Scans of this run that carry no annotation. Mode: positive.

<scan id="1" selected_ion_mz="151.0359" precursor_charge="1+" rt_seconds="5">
<mz>149.0235 128.0195 121.0287 100.0248</mz>
<intensity>1000 210 137 66</intensity>
</scan>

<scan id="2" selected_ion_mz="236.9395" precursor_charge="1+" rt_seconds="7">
<mz>159.0652 213.9229 235.1692 183.9122 90.9772 160.0687 236.9385 57.0342 55.9351 179.1071</mz>
<intensity>1000 413 221 153 125 86 84 70 58 43</intensity>
</scan>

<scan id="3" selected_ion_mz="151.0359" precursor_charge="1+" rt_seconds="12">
<mz>149.0234 128.0194 121.0287 100.0248</mz>
<intensity>1000 200 136 59</intensity>
</scan>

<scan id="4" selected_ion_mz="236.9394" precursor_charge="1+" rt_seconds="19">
<mz>159.0653 213.9229 235.1693 183.9122 236.9387 90.9772 160.0686 55.9352 57.0342 201.9227 195.9121 231.9335</mz>
<intensity>1000 543 225 184 96 96 72 71 61 58 52 44</intensity>
</scan>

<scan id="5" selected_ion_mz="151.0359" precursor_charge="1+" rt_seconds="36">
<mz>149.0234 128.0195 121.0287 100.0248</mz>
<intensity>1000 203 142 63</intensity>
</scan>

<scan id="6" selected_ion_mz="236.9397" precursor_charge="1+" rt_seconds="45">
<mz>159.0652 213.9228 235.1692 183.9122 236.9386 160.0685 90.9771 212.9644 55.9352 57.0342 179.1065 195.9124</mz>
<intensity>1000 485 198 141 89 83 79 69 59 58 50 49</intensity>
</scan>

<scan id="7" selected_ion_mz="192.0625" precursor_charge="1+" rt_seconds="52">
<mz>128.0194 110.0090 129.0199 105.9634 82.0144 100.0248 146.0299 130.0169 149.9529 120.0238 111.0095 151.0353 107.9602</mz>
<intensity>1000 512 118 75 71 64 58 55 52 52 50 41 40</intensity>
</scan>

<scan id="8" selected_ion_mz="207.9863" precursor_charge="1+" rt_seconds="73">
<mz>184.9694 206.1176 174.9851 207.9854 206.1388 170.0811 111.0444 128.0708 185.9686</mz>
<intensity>1000 383 103 65 65 60 47 44 43</intensity>
</scan>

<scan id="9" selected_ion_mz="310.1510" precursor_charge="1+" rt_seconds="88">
<mz>310.1476 292.1396 116.0710 278.1237 85.0290 308.1857 74.0607 99.0445 308.1478 274.1283 260.1131 291.0973 127.0392 97.0288 242.1028 87.0446 293.1131 111.0445</mz>
<intensity>1000 491 340 333 242 231 225 185 180 174 161 143 134 129 129 126 123 111</intensity>
</scan>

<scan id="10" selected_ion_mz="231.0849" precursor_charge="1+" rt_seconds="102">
<mz>231.0845 111.0444 126.0552 130.0865 128.0708 83.0497 84.0450 214.1075 229.1537 140.0708 74.0607 85.0290 229.0694 104.0711 129.0548 72.0815 154.0864 98.0605</mz>
<intensity>1000 172 171 163 124 111 109 106 102 97 96 91 84 84 83 81 79 72</intensity>
</scan>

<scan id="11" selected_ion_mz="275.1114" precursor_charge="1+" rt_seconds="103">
<mz>275.1105 273.1598 273.0944 201.0694 72.0815 126.0552 273.1456 138.0553 256.1183 142.0500 110.0606 111.0444 144.0658 84.0450 98.0606 273.1277 128.0708 83.0498</mz>
<intensity>1000 51 48 43 40 30 29 28 27 26 25 25 25 25 24 23 22 21</intensity>
</scan>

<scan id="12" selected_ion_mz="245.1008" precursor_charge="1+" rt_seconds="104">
<mz>245.0999 243.1348 243.1498 243.0845 126.0552 128.0709 243.1903 70.0658 104.0710 142.0864 72.0815 110.0604 156.0656 243.1039 146.0812 102.0554 115.0869 152.0708</mz>
<intensity>1000 85 81 75 59 53 52 50 41 40 37 37 36 36 35 35 35 34</intensity>
</scan>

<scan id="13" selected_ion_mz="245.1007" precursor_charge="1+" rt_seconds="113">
<mz>245.1007 243.1344 98.0605 130.0865 243.0841 200.0489 182.0814 70.0658 185.0919 243.1494 227.1022 243.1708 186.0763 144.0657 226.1076 126.0552 128.0708 180.0633</mz>
<intensity>1000 149 136 124 122 118 104 95 95 92 85 83 70 69 68 68 67 67</intensity>
</scan>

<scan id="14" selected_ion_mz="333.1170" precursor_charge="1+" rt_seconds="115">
<mz>333.1156 83.0498 331.1008 331.1310 138.0551 128.0709 331.1508 111.0444 187.0580 126.0552 84.0814 70.0658 110.0603 315.1526 152.0707 331.1673 160.0970 301.1403</mz>
<intensity>1000 35 35 35 30 30 26 24 24 23 23 23 21 20 19 19 17 17</intensity>
</scan>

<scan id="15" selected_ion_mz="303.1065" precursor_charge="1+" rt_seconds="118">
<mz>303.1052 301.1556 301.1408 301.0899 144.0656 84.0450 208.8830 162.0762 128.0708 116.0709 110.0605 259.1656 111.0444 287.1245 130.0863 285.1447 70.0658 301.1212</mz>
<intensity>1000 78 64 55 55 54 51 48 45 44 41 37 36 33 33 32 32 31</intensity>
</scan>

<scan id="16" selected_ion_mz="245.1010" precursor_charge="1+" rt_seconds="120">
<mz>245.1005 185.0921 182.0815 243.0840 126.0553 243.1492 243.1701 228.1233 243.1342 144.0657 128.0709 102.0555 184.0970 110.0605 186.0764 170.0813 111.0445 130.0865</mz>
<intensity>1000 129 106 105 93 90 90 89 82 80 67 65 64 64 61 56 56 55</intensity>
</scan>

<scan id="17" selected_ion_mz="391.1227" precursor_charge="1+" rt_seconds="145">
<mz>391.1204 359.0952 196.0970 389.1379 138.0551 126.0553 374.1335 170.0816 149.0234 389.2498 201.0739 375.1190 128.0708 72.0815 86.0969 373.1048 102.0554 373.1372</mz>
<intensity>1000 55 52 50 45 36 34 32 32 29 29 28 28 27 26 25 25 24</intensity>
</scan>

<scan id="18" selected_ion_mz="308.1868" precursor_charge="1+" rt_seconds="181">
<mz>308.1851 306.1690 291.1339 306.2058 292.1178 289.1193 290.1014 291.0983 263.1395 246.1123 231.1125 274.1075 277.1182 249.1233 259.1078 218.1176 247.1071 275.1024</mz>
<intensity>1000 172 159 70 67 67 53 48 45 42 38 37 37 36 36 34 33 33</intensity>
</scan>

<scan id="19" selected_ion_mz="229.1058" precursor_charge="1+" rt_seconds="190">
<mz>229.1055 227.1380 86.0970 227.1744 187.1075 196.0607 142.0864 210.1491 168.0656 184.0967 111.0444 84.0814 156.1020 110.0604 124.0759 170.1176 170.0813 227.1065</mz>
<intensity>1000 70 68 65 64 60 58 53 48 45 45 44 44 44 43 41 41 40</intensity>
</scan>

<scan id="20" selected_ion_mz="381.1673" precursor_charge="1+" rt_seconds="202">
<mz>381.1669 363.1549 379.1891 363.1220 364.1369 363.2267 379.1515 319.2013 365.1339 364.1005 349.1395 244.0961 362.1244 379.2252 70.0658 304.1164 122.0717 182.0814</mz>
<intensity>1000 270 250 199 190 172 162 156 143 124 113 111 111 111 109 102 102 100</intensity>
</scan>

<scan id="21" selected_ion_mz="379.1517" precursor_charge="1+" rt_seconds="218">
<mz>280.1909 379.1500 281.1942 377.1720 377.1402 361.1415 377.2129 124.0761 347.1248 363.1562 319.1319 362.1249 112.0761 83.0498 361.0442 201.0913 349.1397 362.1583</mz>
<intensity>1000 409 176 149 123 90 84 82 70 66 56 53 53 45 44 43 42 40</intensity>
</scan>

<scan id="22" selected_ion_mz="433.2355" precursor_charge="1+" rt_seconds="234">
<mz>433.2332 164.1073 345.1812 98.0605 81.0342 163.0993 415.1506 86.0970 397.1128 417.1647 95.0495 262.1439 416.1396 400.1497 70.0658 416.1745 389.1706 255.1009</mz>
<intensity>1000 42 37 33 32 28 25 25 23 23 20 17 17 16 16 15 15 15</intensity>
</scan>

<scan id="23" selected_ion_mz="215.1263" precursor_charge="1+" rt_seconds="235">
<mz>215.1257 155.0703 213.0910 110.0604 127.0755 86.0970 146.1176 187.0754 187.1119 152.0707 142.0863 137.0599 143.0856 156.1020 169.1014 171.0806 213.1274 169.0860</mz>
<intensity>1000 125 103 78 76 76 75 73 69 62 61 56 56 54 53 52 51 48</intensity>
</scan>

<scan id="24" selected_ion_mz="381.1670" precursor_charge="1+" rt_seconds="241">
<mz>381.1658 379.1885 349.1401 364.1368 363.1578 125.0600 362.1212 350.1212 363.1185 304.1174 379.1500 276.1228 213.0912 379.2274 320.1116 260.0908 348.1055 231.1017</mz>
<intensity>1000 355 284 239 231 198 153 146 134 128 124 124 123 121 118 117 116 114</intensity>
</scan>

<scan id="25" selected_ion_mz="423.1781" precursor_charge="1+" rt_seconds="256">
<mz>423.1760 421.2351 391.1495 421.1985 405.1639 421.1595 406.1504 392.1333 407.1376 405.1257 404.1357 229.0860 299.1279 301.1063 346.1294 227.1068 225.0910 201.0907</mz>
<intensity>1000 364 340 321 286 261 221 171 168 166 152 142 138 124 124 120 116 116</intensity>
</scan>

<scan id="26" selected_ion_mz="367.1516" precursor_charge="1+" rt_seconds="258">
<mz>367.1505 365.1708 335.1251 365.2117 349.1388 350.1230 334.1284 290.1026 201.0914 306.1330 317.1167 308.1126 348.1433 307.1318 336.1064 335.1597 350.1579 262.1066</mz>
<intensity>1000 487 473 453 445 408 304 258 244 227 226 226 223 212 210 193 185 182</intensity>
</scan>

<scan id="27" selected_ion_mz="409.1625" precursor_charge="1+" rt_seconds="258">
<mz>364.2054 409.1593 305.1317 407.1805 377.1331 392.1315 365.2083 407.2255 391.1480 349.1431 167.0892 332.1119 390.1189 407.1325 390.1559 392.1674 376.1404 359.1221</mz>
<intensity>1000 682 661 359 291 251 245 228 198 176 163 160 142 140 138 125 121 120</intensity>
</scan>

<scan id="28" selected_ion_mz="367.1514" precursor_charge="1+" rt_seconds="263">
<mz>367.1499 365.1713 335.1267 350.1226 365.2104 348.1423 350.1587 335.1595 334.1271 336.1064 290.1017 349.1394 217.0861 288.1226 229.0862 322.1275 261.1111 187.0758</mz>
<intensity>1000 696 458 422 391 362 327 322 321 318 316 309 303 264 262 249 248 248</intensity>
</scan>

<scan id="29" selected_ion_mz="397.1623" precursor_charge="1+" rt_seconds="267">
<mz>397.1605 395.1815 365.1357 395.2200 380.1349 379.1415 361.1282 380.1705 366.1154 378.1518 231.1020 345.1313 378.1172 364.1368 273.1115 319.1176 348.1071 201.0910</mz>
<intensity>1000 702 635 511 457 379 351 350 349 347 316 315 312 302 297 287 286 284</intensity>
</scan>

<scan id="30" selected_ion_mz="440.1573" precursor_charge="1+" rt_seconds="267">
<mz>438.2140 421.1577 407.1412 438.1824 438.2496 301.1061 405.1550 283.0964 405.1187 362.1240 422.1472 271.0966 404.1360 423.1310 136.0760 377.1239 403.1401 273.1121</mz>
<intensity>1000 671 648 647 565 518 499 496 461 455 450 433 431 421 417 416 406 404</intensity>
</scan>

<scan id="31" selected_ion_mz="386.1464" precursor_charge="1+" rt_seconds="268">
<mz>273.1444 70.0658 351.1443 386.1410 129.1024 176.0919 384.1614 368.1331 384.2417 86.0971 351.1071 275.0914 333.1321 203.1069 289.1064 384.2010 307.1172 349.1270</mz>
<intensity>1000 724 646 638 579 452 452 442 436 409 380 357 352 352 349 348 338 332</intensity>
</scan>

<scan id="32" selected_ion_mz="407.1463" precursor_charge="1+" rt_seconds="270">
<mz>377.1335 391.1470 392.1358 213.0912 392.1716 390.1563 243.1013 215.1067 345.1294 259.0964 217.0861 332.1116 313.1063 348.1416 199.1115 378.1177 120.0810 86.0969</mz>
<intensity>1000 947 756 707 650 619 605 604 579 566 563 555 552 551 537 519 517 515</intensity>
</scan>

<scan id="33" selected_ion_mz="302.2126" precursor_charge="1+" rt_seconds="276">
<mz>302.2114 300.1959 243.1016 257.1166 241.0860 213.0915 215.1071 241.1218 137.0598 201.0910 199.0756 185.0964 258.1118 229.0866 255.1012 197.0963 173.0963 199.1117</mz>
<intensity>1000 32 25 23 21 21 20 20 18 17 15 15 15 15 14 14 13 13</intensity>
</scan>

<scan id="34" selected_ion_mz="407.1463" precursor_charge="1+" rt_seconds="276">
<mz>377.1341 391.1426 392.1351 176.0921 378.1174 392.1691 271.0961 269.1175 332.1132 373.1293 393.1562 243.1018 331.1296 229.0861 285.1121 364.1399 189.0911 390.1582</mz>
<intensity>1000 932 819 788 766 693 660 653 588 551 537 535 517 500 497 492 485 483</intensity>
</scan>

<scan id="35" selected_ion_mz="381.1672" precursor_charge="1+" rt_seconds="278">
<mz>381.1662 379.1876 349.1408 364.1387 304.1178 348.1062 350.1237 201.0914 215.1070 243.1013 363.1474 259.0961 229.0863 322.1273 213.0916 159.0804 379.2228 303.1232</mz>
<intensity>1000 768 533 458 420 374 356 338 333 331 317 316 313 311 310 295 287 282</intensity>
</scan>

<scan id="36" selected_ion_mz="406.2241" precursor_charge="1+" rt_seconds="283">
<mz>406.2226 404.2432 404.2080 70.0659 388.2112 375.1570 241.0864 387.1507 227.1064 243.1011 239.1066 373.1370 329.1000 301.1050 257.1170 361.1302 287.0913 327.1227</mz>
<intensity>1000 75 50 43 39 38 37 37 37 36 34 34 34 32 32 31 31 31</intensity>
</scan>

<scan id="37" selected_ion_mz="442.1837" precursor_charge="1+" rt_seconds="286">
<mz>409.1491 86.0970 391.1387 349.1283 231.1013 409.1129 331.1171 243.1015 259.0965 255.1013 377.1229 301.1066 205.0862 229.0860 193.0860 217.0860 167.0703 191.0699</mz>
<intensity>1000 477 476 470 457 438 438 434 413 410 402 399 388 378 365 354 340 334</intensity>
</scan>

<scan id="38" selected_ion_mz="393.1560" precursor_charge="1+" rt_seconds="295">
<mz>391.2308 391.1861 361.1374 375.1477 243.1012 201.0912 376.1382 229.0864 362.1228 271.0964 227.1069 255.1009 287.0904 257.1166 185.0968 231.1015 273.1115 287.1272</mz>
<intensity>1000 654 473 459 450 440 433 426 420 413 408 372 366 352 347 342 341 339</intensity>
</scan>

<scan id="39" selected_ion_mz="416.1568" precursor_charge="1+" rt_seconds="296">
<mz>381.1540 381.1190 259.0966 205.0863 349.1298 243.1016 247.0967 201.0910 367.1017 414.2258 229.0862 213.0911 303.0860 285.1121 273.1118 303.1223 255.1006 217.0863</mz>
<intensity>1000 990 765 699 657 627 624 619 608 602 597 597 578 545 543 540 537 536</intensity>
</scan>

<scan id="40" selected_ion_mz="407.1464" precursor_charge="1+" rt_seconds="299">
<mz>391.1400 390.1561 376.1374 392.1359 377.1330 271.0956 287.1283 201.0913 375.1460 285.1125 331.1155 378.1165 257.1177 348.1440 213.0913 378.1556 377.1719 245.1171</mz>
<intensity>1000 867 789 779 739 735 690 676 672 665 650 649 637 618 608 607 604 592</intensity>
</scan>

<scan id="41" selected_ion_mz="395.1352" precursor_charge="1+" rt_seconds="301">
<mz>393.2036 362.1217 378.1552 393.2416 377.1212 393.1666 243.1017 273.1115 229.0860 363.1173 257.1167 379.1360 259.0966 201.0912 393.1570 227.1070 289.1055 377.1571</mz>
<intensity>1000 637 524 523 516 510 501 497 484 466 462 457 455 454 423 422 417 411</intensity>
</scan>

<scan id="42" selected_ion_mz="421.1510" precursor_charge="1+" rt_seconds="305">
<mz>421.1514 419.2220 389.1368 299.1275 213.0915 419.1791 283.0959 120.0812 285.1122 225.0910 227.1070 255.1015 403.1430 404.1368 315.1207 405.1583 135.0807 201.0911</mz>
<intensity>1000 406 284 222 221 208 203 203 200 198 192 190 189 188 188 185 184 184</intensity>
</scan>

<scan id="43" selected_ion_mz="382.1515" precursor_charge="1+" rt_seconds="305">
<mz>382.1491 380.2072 380.2433 215.1069 201.0915 350.1225 231.1019 349.1395 217.0862 303.1209 243.1015 189.0911 365.1586 305.1010 365.1216 229.0865 289.1044 364.1377</mz>
<intensity>1000 782 586 535 462 461 448 445 436 426 424 404 401 400 397 394 393 376</intensity>
</scan>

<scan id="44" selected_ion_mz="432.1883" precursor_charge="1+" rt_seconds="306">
<mz>146.1176 397.1489 430.2237 319.1164 86.0972 243.1010 365.1229 283.0965 401.1303 430.2592 191.0706 201.0911 257.0811 199.0757 255.1013 351.1439 213.0912 271.1655</mz>
<intensity>1000 905 852 840 748 741 706 704 696 687 684 665 659 653 652 644 639 633</intensity>
</scan>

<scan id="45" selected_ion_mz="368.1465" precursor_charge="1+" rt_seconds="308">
<mz>338.1236 231.1019 247.0968 245.1174 335.1122 203.1069 335.1478 277.1069 352.1383 351.1427 217.0861 291.1226 353.1196 293.1012 275.0915 273.1119 175.0758 319.1160</mz>
<intensity>1000 747 672 661 632 611 610 604 597 594 588 564 561 551 530 522 511 495</intensity>
</scan>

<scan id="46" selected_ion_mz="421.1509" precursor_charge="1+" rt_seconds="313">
<mz>421.1501 389.1311 419.2222 403.1378 239.1059 299.1274 285.1116 283.0962 253.1225 201.0916 343.1160 213.0914 402.1570 120.0808 269.1162 259.0966 227.1072 388.1423</mz>
<intensity>1000 270 241 239 233 225 205 192 186 181 176 176 174 172 172 171 171 170</intensity>
</scan>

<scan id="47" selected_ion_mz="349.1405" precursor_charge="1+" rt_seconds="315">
<mz>320.1128 231.1017 201.0912 273.1114 245.1170 333.1309 203.1066 187.1119 229.0861 215.1070 213.0914 305.1359 187.0756 217.0863 185.0965 189.0912 291.1224 334.1288</mz>
<intensity>1000 895 767 730 711 693 679 647 612 603 590 589 572 568 556 555 551 546</intensity>
</scan>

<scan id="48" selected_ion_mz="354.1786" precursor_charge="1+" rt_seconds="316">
<mz>354.1765 208.1194 352.2126 250.1301 147.0653 352.2483 322.1282 189.0912 277.1063 219.1019 247.0961 217.0862 222.1351 205.0861 59.0499 336.1447 173.0966 201.0911</mz>
<intensity>1000 167 143 134 124 97 81 68 63 62 61 60 60 58 57 57 56 56</intensity>
</scan>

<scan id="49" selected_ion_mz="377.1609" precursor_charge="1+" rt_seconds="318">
<mz>377.1647 375.2361 227.1067 271.0962 346.1274 273.1119 241.0859 255.1015 201.0910 299.1277 199.1121 229.0857 243.1016 173.0966 185.0963 315.1218 213.0911 215.1067</mz>
<intensity>1000 904 459 385 352 333 331 328 324 320 318 315 314 308 308 303 299 297</intensity>
</scan>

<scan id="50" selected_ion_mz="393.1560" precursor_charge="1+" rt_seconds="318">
<mz>391.1859 213.0912 375.1453 315.1212 269.1171 273.1105 391.1348 362.1227 287.1271 361.1367 215.1065 227.1065 201.0912 255.1016 231.1016 229.0862 301.1039 271.0964</mz>
<intensity>1000 944 938 915 835 819 790 789 789 762 730 712 700 687 646 646 635 619</intensity>
</scan>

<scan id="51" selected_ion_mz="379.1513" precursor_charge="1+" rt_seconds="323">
<mz>362.1963 303.1213 243.1010 215.1070 363.1414 345.1331 348.1439 201.0912 285.1128 350.1231 189.0911 364.1390 331.1156 229.0860 217.0862 231.1016 347.1461 365.1595</mz>
<intensity>1000 989 940 932 875 849 846 828 809 773 756 755 747 732 709 690 688 682</intensity>
</scan>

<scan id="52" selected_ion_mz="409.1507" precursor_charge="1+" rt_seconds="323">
<mz>409.1453 407.2196 407.1725 287.1274 271.0967 227.1069 393.1557 391.1396 375.1450 303.1215 376.1382 243.1018 215.1068 313.1067 273.1117 331.1158 245.1172 257.1174</mz>
<intensity>1000 620 385 360 347 335 322 319 314 309 302 301 294 288 279 279 275 273</intensity>
</scan>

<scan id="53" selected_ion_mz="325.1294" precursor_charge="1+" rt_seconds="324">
<mz>325.1258 292.1179 247.0967 205.0863 203.1069 265.1063 219.1021 264.1222 177.0911 189.0912 161.0963 309.1325 265.1215 307.1165 323.1974 147.0806 231.1016 201.0910</mz>
<intensity>1000 733 709 643 643 620 576 573 548 524 524 523 513 511 499 481 478 475</intensity>
</scan>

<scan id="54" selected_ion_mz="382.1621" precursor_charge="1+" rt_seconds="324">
<mz>265.2275 283.2382 349.1286 219.1019 367.1378 261.1121 289.1065 365.2426 201.0914 307.1169 231.1021 247.0969 229.0859 243.1013 291.1216 189.0910 217.0862 305.1009</mz>
<intensity>1000 447 330 313 311 310 304 287 280 274 273 262 247 247 245 238 236 235</intensity>
</scan>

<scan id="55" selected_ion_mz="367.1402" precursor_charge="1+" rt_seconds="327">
<mz>245.1172 273.1118 334.1283 289.1061 349.1267 243.1015 333.1296 231.1017 229.0862 365.1190 215.1066 247.0963 201.0910 261.1119 259.0961 306.1329 365.1612 227.1065</mz>
<intensity>1000 931 928 840 828 800 781 769 767 767 761 706 673 669 668 658 658 653</intensity>
</scan>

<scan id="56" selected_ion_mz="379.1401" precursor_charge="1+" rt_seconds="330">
<mz>379.1346 164.0707 196.0969 273.1121 301.1067 348.1449 231.1020 319.1141 241.0859 201.0913 255.1016 257.1171 241.1219 377.1606 363.1414 229.1227 361.1257 215.1070</mz>
<intensity>1000 626 447 332 318 296 289 273 263 258 257 254 254 254 250 249 249 248</intensity>
</scan>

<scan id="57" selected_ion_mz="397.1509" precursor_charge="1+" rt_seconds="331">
<mz>397.1450 96.0814 366.1176 363.1425 381.1545 379.1367 319.1169 243.1019 303.1224 364.1375 231.1015 257.1172 361.1274 215.1068 287.0916 217.0859 201.0913 301.1068</mz>
<intensity>1000 940 860 774 666 654 558 556 550 519 518 517 510 506 481 480 478 476</intensity>
</scan>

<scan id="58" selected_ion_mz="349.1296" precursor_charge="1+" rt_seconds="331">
<mz>289.1059 243.1016 201.0912 215.1068 227.1069 273.1119 271.0966 303.1221 231.1015 229.0863 185.0963 229.1226 173.0964 245.1172 213.0912 261.1122 257.1170 243.1380</mz>
<intensity>1000 935 870 834 804 752 748 740 719 719 694 678 649 642 641 635 623 600</intensity>
</scan>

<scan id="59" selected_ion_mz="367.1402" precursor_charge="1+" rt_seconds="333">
<mz>334.1277 201.0913 245.1173 349.1265 289.1064 243.1022 229.0861 351.1428 175.0755 261.1124 336.1437 159.0807 273.1116 189.0913 215.1071 177.0912 247.0965 333.1342</mz>
<intensity>1000 966 819 787 780 730 709 709 704 689 674 665 647 620 619 616 616 614</intensity>
</scan>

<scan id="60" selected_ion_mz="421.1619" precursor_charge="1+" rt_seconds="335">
<mz>180.1019 120.0812 405.1555 257.1170 285.1117 243.1017 389.1588 404.1718 72.0814 373.1268 201.0911 407.1698 391.1467 407.1349 225.0909 390.1165 345.1310 227.1066</mz>
<intensity>1000 671 592 455 430 415 410 404 403 373 372 369 369 364 349 348 346 343</intensity>
</scan>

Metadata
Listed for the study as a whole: Synechococcus, environmental samples
Acquired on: Q Exactive HF-X
Study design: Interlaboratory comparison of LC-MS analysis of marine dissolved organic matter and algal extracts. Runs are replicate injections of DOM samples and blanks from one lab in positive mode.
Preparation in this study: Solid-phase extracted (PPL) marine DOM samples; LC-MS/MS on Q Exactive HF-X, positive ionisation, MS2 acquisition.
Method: positive mode, MS2, Q Exactive HF-X
Data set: DOM Interlab-LCMS 2021 - lab 18
